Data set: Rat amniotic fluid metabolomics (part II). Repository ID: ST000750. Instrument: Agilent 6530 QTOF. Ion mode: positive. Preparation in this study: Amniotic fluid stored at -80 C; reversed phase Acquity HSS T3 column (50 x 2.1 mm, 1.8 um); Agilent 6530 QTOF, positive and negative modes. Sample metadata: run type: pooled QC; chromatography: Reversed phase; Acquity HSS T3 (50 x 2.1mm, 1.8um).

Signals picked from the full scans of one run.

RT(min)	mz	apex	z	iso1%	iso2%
21.87	625.392	4.4e3	1	33	-
21.87	320.231	2.3e3	-	-	-
21.87	317.209	1.9e3	-	-	-
21.88	323.254	7.7e3	-	-	-
21.88	302.224	4.9e3	-	-	-
21.88	353.261	3.0e3	-	-	-
21.88	453.293	3.0e3	-	-	-
21.88	303.229	2.7e3	-	-	-
21.89	392.313	4.1e3	-	-	-
21.89	371.222	3.6e3	-	-	-
21.89	343.203	2.0e3	-	-	-
21.90	443.298	6.8e3	1	22	-
21.90	431.314	5.0e3	-	-	-
21.90	669.418	3.4e3	-	-	-
21.90	313.157	3.2e3	-	-	-
21.90	168.016	2.3e3	-	-	-
21.90	140.962	5.7e3	-	-	-
21.90	275.627	4.9e3	-	-	-
21.90	308.616	4.6e3	1	16	-
21.90	188.918	2.8e3	-	-	-
21.90	139.977	2.8e3	-	-	-
21.91	307.245	4.1e3	-	-	-
21.91	277.213	3.9e3	-	-	-
21.91	515.280	3.9e3	-	-	-
21.91	713.443	2.8e3	1	39	-
21.91	324.257	2.3e3	-	-	-
21.92	279.228	2.2e3	-	-	-
21.93	369.247	2.0e3	-	-	-
21.93	142.064	2.0e3	-	-	-
21.94	353.264	5.5e3	-	-	-
21.94	185.110	3.3e3	-	-	-
21.94	321.621	2.9e3	-	-	-
21.94	140.068	2.1e3	-	-	-
21.95	487.323	8.3e3	1	36	10
21.95	455.312	4.7e3	-	-	-
21.95	288.633	4.5e3	-	-	-
21.95	287.633	3.1e3	-	-	-
21.95	307.249	3.5e3	-	-	-
21.95	367.230	2.1e3	-	-	-
21.95	497.339	2.1e3	-	-	-
